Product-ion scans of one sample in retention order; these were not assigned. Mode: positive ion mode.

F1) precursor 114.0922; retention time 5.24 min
peaks = [
    (113.0648, 15),
    (114.0686, 12),
    (114.0918, 100)
]

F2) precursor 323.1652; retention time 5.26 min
peaks = [
    (99.0447, 9),
    (107.0472, 10),
    (125.0626, 10),
    (151.0771, 19),
    (152.0810, 9),
    (161.0696, 12),
    (167.0651, 10),
    (176.0503, 11),
    (176.0877, 11),
    (177.0797, 10),
    (181.1468, 10),
    (188.1089, 10),
    (196.0518, 10),
    (205.0962, 12),
    (212.0909, 9),
    (218.1162, 9),
    (223.1627, 10),
    (230.1286, 16),
    (243.1069, 10),
    (250.1180, 10),
    (281.1200, 15),
    (289.2141, 10),
    (292.1498, 10),
    (305.2277, 10),
    (307.1926, 19),
    (321.1076, 10),
    (321.2043, 18),
    (323.1681, 100)
]

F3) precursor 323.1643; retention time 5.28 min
peaks = [
    (76.0628, 10),
    (105.0708, 13),
    (107.0526, 11),
    (125.0937, 11),
    (133.0657, 10),
    (139.0753, 9),
    (161.0600, 11),
    (163.1168, 13),
    (176.0831, 14),
    (177.0890, 17),
    (200.0790, 10),
    (205.1559, 9),
    (227.1097, 9),
    (229.1206, 19),
    (239.0789, 10),
    (241.0937, 10),
    (263.2044, 10),
    (265.1184, 11),
    (267.1359, 10),
    (282.1141, 16),
    (304.1151, 11),
    (305.1743, 13),
    (305.2050, 10),
    (315.1743, 10),
    (321.1149, 11),
    (321.1472, 10),
    (321.2080, 13),
    (323.1657, 100)
]

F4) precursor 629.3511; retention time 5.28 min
peaks = [
    (125.0970, 41),
    (163.1194, 19),
    (167.1602, 19),
    (171.1033, 55),
    (179.1046, 28),
    (189.1134, 75),
    (202.1236, 22),
    (225.1171, 29),
    (227.1291, 54),
    (231.1417, 20),
    (243.1244, 36),
    (245.1446, 18),
    (313.1539, 18),
    (331.1628, 19),
    (347.2193, 26),
    (369.2285, 65),
    (370.2317, 21),
    (387.2372, 93),
    (388.2462, 44),
    (417.2187, 22),
    (441.2524, 38),
    (442.2484, 38),
    (469.2442, 73),
    (611.3460, 100),
    (611.3927, 31),
    (626.3747, 36),
    (627.3551, 29),
    (629.3602, 21)
]

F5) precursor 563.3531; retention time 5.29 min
peaks = [
    (91.0544, 32),
    (121.0706, 29),
    (125.0959, 25),
    (139.0706, 24),
    (144.1011, 25),
    (161.0682, 25),
    (167.0727, 28),
    (217.1452, 28),
    (239.0512, 27),
    (248.9397, 26),
    (251.1205, 32),
    (280.2107, 25),
    (291.2003, 27),
    (303.2094, 26),
    (335.2400, 28),
    (341.1730, 28),
    (347.2112, 26),
    (353.2287, 26),
    (379.2126, 26),
    (421.2166, 32),
    (447.2647, 37),
    (479.2942, 27),
    (505.3291, 26),
    (527.3326, 31),
    (561.2490, 45),
    (561.2951, 37),
    (561.3397, 80),
    (563.3528, 100)
]

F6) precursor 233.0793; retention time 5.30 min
peaks = [
    (114.0963, 12),
    (125.0915, 10),
    (126.1025, 12),
    (217.1671, 11),
    (224.1095, 15),
    (233.0806, 100)
]

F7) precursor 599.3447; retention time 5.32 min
peaks = [
    (104.0630, 28),
    (123.1143, 31),
    (127.0785, 30),
    (155.1085, 28),
    (157.0940, 31),
    (164.9526, 50),
    (175.0968, 33),
    (220.1374, 29),
    (227.1321, 56),
    (231.1360, 37),
    (261.1247, 35),
    (283.1588, 35),
    (307.1533, 30),
    (335.1330, 29),
    (355.2159, 38),
    (373.2182, 29),
    (373.2529, 39),
    (415.2310, 42),
    (439.2328, 34),
    (501.2903, 29),
    (503.3434, 29),
    (553.3525, 30),
    (581.3306, 97),
    (581.3810, 31),
    (584.4042, 29),
    (597.3224, 52),
    (597.3613, 100),
    (597.4213, 29)
]

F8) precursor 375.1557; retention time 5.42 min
peaks = [
    (93.0687, 3),
    (94.0723, 2),
    (105.0332, 11),
    (111.0783, 2),
    (135.0810, 2),
    (135.1249, 2),
    (143.8211, 2),
    (145.0969, 3),
    (149.0212, 2),
    (149.0598, 100),
    (150.0635, 16),
    (151.0691, 3),
    (165.0883, 2),
    (177.0922, 2),
    (212.1481, 4),
    (225.1266, 2),
    (226.1107, 3),
    (259.1592, 3),
    (315.1254, 6),
    (321.2230, 2),
    (323.2535, 3),
    (337.0866, 2),
    (356.2621, 2),
    (359.2265, 3),
    (366.1822, 3),
    (373.2277, 3)
]

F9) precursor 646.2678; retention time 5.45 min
peaks = [
    (119.0841, 19),
    (135.1361, 17),
    (149.0596, 58),
    (169.0855, 19),
    (173.0948, 18),
    (173.1284, 17),
    (187.1099, 21),
    (192.1027, 21),
    (197.0779, 20),
    (213.1232, 20),
    (215.0667, 19),
    (245.1374, 31),
    (270.1274, 17),
    (282.2062, 21),
    (295.1509, 19),
    (315.1215, 41),
    (319.1909, 18),
    (331.1844, 43),
    (332.1485, 46),
    (337.1050, 100),
    (337.2411, 18),
    (338.1039, 23),
    (400.1972, 19),
    (423.2357, 26),
    (565.4375, 19),
    (611.3930, 32),
    (625.3695, 18),
    (629.4012, 20)
]

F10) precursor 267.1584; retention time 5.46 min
peaks = [
    (94.0740, 39),
    (95.0849, 15),
    (120.1251, 23),
    (125.1308, 13),
    (127.0787, 30),
    (135.0921, 18),
    (136.1195, 32),
    (143.1028, 9),
    (148.8385, 21),
    (154.0906, 16),
    (168.1029, 23),
    (170.1229, 24),
    (183.0967, 26),
    (189.0867, 19),
    (206.1571, 20),
    (222.1123, 19),
    (223.2118, 30),
    (241.2224, 25),
    (245.0729, 22),
    (249.1916, 34),
    (250.1841, 18),
    (251.2051, 25),
    (265.1104, 29),
    (267.1581, 100)
]

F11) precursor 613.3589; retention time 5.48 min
peaks = [
    (135.0765, 12),
    (141.1140, 13),
    (145.1024, 13),
    (163.1140, 11),
    (168.1294, 11),
    (189.1154, 13),
    (205.1270, 11),
    (211.1170, 12),
    (227.1273, 100),
    (228.1327, 16),
    (229.1547, 14),
    (245.1384, 12),
    (277.1866, 14),
    (338.1141, 14),
    (343.0436, 11),
    (369.2280, 37),
    (387.2416, 18),
    (388.2461, 11),
    (391.3522, 11),
    (425.2482, 17),
    (453.2513, 32),
    (454.7262, 12),
    (566.2783, 11),
    (595.3508, 32),
    (596.3644, 13),
    (611.3173, 34),
    (611.3814, 14),
    (613.3551, 14)
]

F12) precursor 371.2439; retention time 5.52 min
peaks = [
    (85.0679, 5),
    (95.0832, 5),
    (97.1005, 6),
    (99.0462, 7),
    (101.0541, 5),
    (107.0886, 11),
    (127.1125, 11),
    (135.0815, 6),
    (173.1077, 6),
    (183.1098, 5),
    (189.1144, 10),
    (209.1535, 5),
    (213.1032, 5),
    (224.1116, 5),
    (227.0675, 5),
    (227.1028, 5),
    (227.1285, 13),
    (259.0821, 5),
    (265.0785, 5),
    (287.1291, 5),
    (309.1704, 5),
    (320.2241, 5),
    (331.1819, 5),
    (362.1384, 5),
    (369.2512, 6),
    (369.2610, 5),
    (369.6694, 6),
    (371.2428, 100)
]

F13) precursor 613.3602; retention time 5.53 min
peaks = [
    (119.0843, 27),
    (133.1022, 29),
    (143.1149, 27),
    (149.1061, 32),
    (171.1247, 31),
    (187.1069, 26),
    (192.1444, 33),
    (225.1473, 26),
    (227.1287, 100),
    (239.1242, 26),
    (247.1917, 26),
    (283.1543, 52),
    (301.0793, 40),
    (311.1345, 29),
    (331.1782, 28),
    (339.1827, 27),
    (369.2289, 50),
    (375.2036, 26),
    (377.2896, 29),
    (415.2364, 29),
    (421.2232, 35),
    (451.7786, 27),
    (514.6746, 33),
    (580.3817, 26),
    (610.3257, 60),
    (611.2726, 37),
    (611.3190, 68),
    (611.3542, 33)
]

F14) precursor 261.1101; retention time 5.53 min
peaks = [
    (93.0706, 23),
    (94.0780, 33),
    (109.0581, 20),
    (109.1018, 24),
    (127.1126, 26),
    (147.1139, 20),
    (149.0964, 21),
    (161.1308, 21),
    (190.1291, 16),
    (217.1017, 27),
    (225.0905, 15),
    (227.1631, 16),
    (232.0816, 19),
    (243.0356, 19),
    (243.1660, 21),
    (243.2064, 21),
    (244.1203, 17),
    (259.0308, 15),
    (261.1076, 100)
]

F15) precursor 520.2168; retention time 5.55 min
peaks = [
    (106.0498, 22),
    (149.0606, 100),
    (150.0630, 13),
    (169.0911, 14),
    (193.0877, 21),
    (201.1473, 19),
    (207.0650, 15),
    (208.1065, 16),
    (209.0787, 13),
    (211.1513, 19),
    (223.1706, 16),
    (232.1242, 14),
    (238.1521, 14),
    (279.2139, 13),
    (283.2046, 15),
    (293.1051, 45),
    (294.0714, 14),
    (326.1708, 15),
    (337.1205, 26),
    (337.1459, 13),
    (360.2717, 35),
    (366.2468, 22),
    (487.3458, 21),
    (501.2756, 20),
    (501.3230, 17),
    (510.2657, 17),
    (518.2942, 18),
    (520.2174, 19)
]

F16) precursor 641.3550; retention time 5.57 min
peaks = [
    (119.0863, 8),
    (137.1355, 7),
    (163.1176, 9),
    (170.0581, 8),
    (181.1215, 14),
    (189.1137, 10),
    (213.1669, 11),
    (217.2012, 10),
    (223.1464, 7),
    (227.1272, 100),
    (228.1300, 17),
    (265.1563, 7),
    (348.6643, 8),
    (397.2201, 76),
    (398.2285, 9),
    (415.2335, 71),
    (429.3336, 7),
    (453.1537, 11),
    (453.2476, 60),
    (454.2505, 18),
    (553.2488, 8),
    (607.4188, 9),
    (623.3431, 82),
    (623.3992, 10),
    (624.3442, 33),
    (625.3488, 8),
    (626.3447, 8),
    (639.3184, 18)
]

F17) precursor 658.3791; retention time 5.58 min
peaks = [
    (115.1169, 41),
    (173.1049, 36),
    (179.1064, 35),
    (211.1105, 35),
    (224.1024, 38),
    (225.1442, 35),
    (227.1281, 100),
    (231.1721, 32),
    (321.1794, 34),
    (337.1005, 34),
    (365.1266, 32),
    (374.2182, 39),
    (397.2291, 67),
    (398.2239, 46),
    (415.2317, 38),
    (415.2365, 62),
    (416.2430, 36),
    (433.2542, 42),
    (453.2439, 32),
    (469.3166, 40),
    (471.2624, 53),
    (621.3725, 35),
    (622.4285, 35),
    (623.3384, 57),
    (641.3573, 42),
    (655.3953, 42),
    (655.4324, 44),
    (658.3724, 44)
]

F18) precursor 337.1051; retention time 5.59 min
peaks = [
    (83.0503, 15),
    (95.0870, 17),
    (107.0851, 11),
    (127.0811, 29),
    (141.0946, 9),
    (179.1038, 17),
    (183.1427, 16),
    (203.1716, 16),
    (215.1400, 10),
    (241.1577, 14),
    (245.2198, 13),
    (247.0882, 14),
    (269.0944, 15),
    (275.2314, 14),
    (292.1993, 13),
    (300.2676, 16),
    (301.1344, 12),
    (303.1594, 13),
    (303.2322, 19),
    (307.1810, 10),
    (313.1080, 14),
    (317.1913, 15),
    (319.1592, 11),
    (319.2268, 10),
    (321.2147, 11),
    (335.1852, 17),
    (335.2135, 37),
    (337.1045, 100)
]

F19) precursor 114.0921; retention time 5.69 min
peaks = [
    (114.0916, 100),
    (114.1490, 19)
]

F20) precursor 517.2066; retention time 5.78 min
peaks = [
    (105.0324, 16),
    (113.0582, 7),
    (149.0600, 100),
    (151.0678, 7),
    (184.0767, 6),
    (193.0290, 6),
    (193.0827, 21),
    (194.0873, 7),
    (213.1674, 6),
    (215.1337, 8),
    (217.1478, 6),
    (242.1333, 10),
    (248.1447, 7),
    (263.1401, 7),
    (267.2263, 6),
    (269.1667, 8),
    (307.1131, 21),
    (308.1173, 7),
    (343.1797, 6),
    (351.2095, 6),
    (363.3524, 7),
    (375.2348, 8),
    (389.1841, 7),
    (442.1629, 7),
    (483.3429, 6),
    (515.2535, 6),
    (515.3005, 9),
    (515.3479, 11)
]

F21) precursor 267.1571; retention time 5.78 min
peaks = [
    (98.9215, 21),
    (98.9849, 26),
    (137.0858, 22),
    (141.1280, 21),
    (167.0722, 24),
    (169.1015, 25),
    (171.1275, 17),
    (205.1936, 19),
    (209.1076, 22),
    (209.1537, 18),
    (214.9914, 17),
    (223.2064, 12),
    (229.9691, 11),
    (231.2119, 25),
    (231.7604, 11),
    (235.0676, 17),
    (249.1447, 17),
    (250.1407, 21),
    (251.1934, 21),
    (267.1560, 100)
]

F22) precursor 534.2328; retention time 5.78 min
peaks = [
    (81.0697, 9),
    (87.0447, 9),
    (105.0377, 13),
    (113.0116, 8),
    (149.0598, 100),
    (149.0965, 9),
    (175.1494, 8),
    (184.1118, 7),
    (193.0838, 25),
    (201.1672, 8),
    (209.1085, 8),
    (221.1391, 10),
    (223.1142, 7),
    (231.1302, 8),
    (263.1725, 9),
    (278.0805, 10),
    (307.1174, 59),
    (308.1203, 10),
    (335.2172, 11),
    (347.2204, 8),
    (351.1451, 27),
    (361.2336, 7),
    (375.1847, 9),
    (451.2670, 7),
    (478.2775, 8),
    (487.2913, 8),
    (487.3221, 9),
    (534.2306, 11)
]

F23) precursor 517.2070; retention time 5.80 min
peaks = [
    (99.0464, 13),
    (105.0345, 20),
    (125.0622, 14),
    (135.0671, 14),
    (149.0593, 100),
    (191.1009, 19),
    (204.8959, 18),
    (217.1439, 25),
    (227.1257, 13),
    (227.1841, 13),
    (233.0858, 12),
    (234.0823, 13),
    (246.1380, 14),
    (279.1975, 16),
    (280.1467, 15),
    (290.2050, 13),
    (307.1172, 39),
    (308.1161, 19),
    (311.2251, 14),
    (325.1269, 14),
    (355.2106, 18),
    (365.2320, 12),
    (373.1798, 12),
    (391.2377, 12),
    (499.3155, 14),
    (502.8216, 13),
    (514.3307, 13),
    (515.2937, 15)
]

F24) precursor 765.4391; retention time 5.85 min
peaks = [
    (132.0753, 12),
    (143.0843, 12),
    (181.0874, 16),
    (203.1411, 12),
    (223.1443, 13),
    (227.1148, 14),
    (227.1664, 12),
    (228.1292, 14),
    (255.1327, 12),
    (280.2304, 12),
    (320.2391, 13),
    (325.2119, 13),
    (327.1937, 15),
    (351.2141, 15),
    (400.2428, 16),
    (409.2734, 13),
    (419.7541, 17),
    (422.2549, 12),
    (423.2703, 19),
    (437.2144, 26),
    (437.2694, 12),
    (439.2348, 14),
    (489.2812, 13),
    (553.3259, 14),
    (577.3470, 19),
    (747.4432, 13),
    (763.4235, 31),
    (765.4405, 100)
]

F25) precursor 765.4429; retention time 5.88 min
peaks = [
    (101.0718, 38),
    (111.0719, 38),
    (137.0573, 35),
    (173.1335, 38),
    (227.1232, 58),
    (231.1233, 41),
    (231.1748, 35),
    (241.1944, 36),
    (245.1415, 88),
    (249.1989, 64),
    (283.0831, 40),
    (301.2548, 35),
    (351.2120, 43),
    (353.2227, 45),
    (379.2057, 43),
    (395.2444, 51),
    (413.7676, 49),
    (421.3283, 42),
    (443.2675, 42),
    (577.3339, 59),
    (578.3068, 44),
    (578.3354, 35),
    (587.3410, 48),
    (697.3001, 43),
    (745.4425, 58),
    (762.4251, 44),
    (762.4584, 60),
    (763.4142, 100)
]

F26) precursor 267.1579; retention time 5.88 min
peaks = [
    (95.0918, 13),
    (97.0622, 6),
    (97.1014, 20),
    (106.0570, 16),
    (123.1184, 12),
    (139.1073, 20),
    (151.1138, 21),
    (165.1594, 21),
    (167.0356, 13),
    (167.1050, 18),
    (169.1268, 6),
    (175.1254, 12),
    (175.1465, 13),
    (203.1769, 13),
    (207.2048, 12),
    (210.1189, 13),
    (211.1044, 10),
    (221.1922, 17),
    (223.1253, 18),
    (231.2141, 18),
    (232.2175, 18),
    (249.1081, 12),
    (251.1676, 16),
    (251.1913, 17),
    (257.1202, 12),
    (267.1564, 100)
]

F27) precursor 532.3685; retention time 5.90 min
peaks = [
    (107.0457, 40),
    (125.0549, 40),
    (125.0950, 42),
    (149.0959, 35),
    (171.0955, 46),
    (183.0694, 34),
    (189.1247, 39),
    (209.2219, 34),
    (211.1216, 43),
    (213.1101, 76),
    (217.1442, 70),
    (223.2174, 45),
    (227.1221, 100),
    (245.1463, 37),
    (265.1379, 42),
    (286.0930, 46),
    (315.1472, 36),
    (325.1346, 34),
    (355.2444, 37),
    (383.2064, 53),
    (385.1971, 53),
    (400.2365, 39),
    (401.2149, 47),
    (491.3243, 40),
    (497.3534, 41),
    (498.3680, 36),
    (499.3109, 34),
    (529.3416, 58)
]

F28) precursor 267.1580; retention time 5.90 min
peaks = [
    (95.0518, 22),
    (121.1026, 18),
    (129.0889, 31),
    (133.0604, 15),
    (134.0685, 18),
    (135.1151, 21),
    (165.1439, 13),
    (169.1215, 17),
    (187.1498, 16),
    (221.1573, 19),
    (230.1855, 15),
    (231.1776, 14),
    (233.1439, 15),
    (233.2351, 13),
    (249.1453, 15),
    (250.1585, 26),
    (261.0370, 13),
    (267.1557, 100)
]

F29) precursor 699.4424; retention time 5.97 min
peaks = [
    (107.0829, 9),
    (135.0829, 9),
    (137.1297, 9),
    (164.1451, 10),
    (169.1192, 9),
    (183.1129, 9),
    (207.1133, 10),
    (209.1531, 10),
    (230.0349, 9),
    (334.1707, 9),
    (381.2292, 9),
    (385.2525, 9),
    (390.2090, 9),
    (422.7238, 11),
    (425.2396, 11),
    (485.3031, 9),
    (493.2870, 9),
    (509.2935, 9),
    (511.3134, 16),
    (511.3435, 13),
    (513.3598, 9),
    (616.3618, 9),
    (623.4421, 10),
    (679.3540, 13),
    (683.3514, 9),
    (696.3372, 15),
    (697.4291, 10),
    (699.4401, 100)
]

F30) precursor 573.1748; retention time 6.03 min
peaks = [
    (93.0703, 5),
    (109.0995, 6),
    (115.0805, 6),
    (125.0974, 5),
    (137.0947, 5),
    (138.1039, 5),
    (189.1103, 8),
    (225.0573, 5),
    (253.1411, 7),
    (261.1178, 6),
    (271.1135, 6),
    (271.1725, 7),
    (274.2210, 5),
    (293.2100, 10),
    (315.1972, 5),
    (316.1419, 6),
    (337.1295, 6),
    (364.9818, 6),
    (365.1349, 25),
    (366.1393, 7),
    (381.1001, 6),
    (383.2369, 5),
    (385.2280, 10),
    (415.2681, 5),
    (555.3460, 6),
    (557.3741, 5),
    (571.4213, 6),
    (573.1729, 100)
]

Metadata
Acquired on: maXis
Study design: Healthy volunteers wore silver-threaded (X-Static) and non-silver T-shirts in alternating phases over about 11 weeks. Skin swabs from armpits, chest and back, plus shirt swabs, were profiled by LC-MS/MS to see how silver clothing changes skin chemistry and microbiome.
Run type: blank
Method: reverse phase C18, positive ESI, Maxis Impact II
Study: Lululemon clothes study
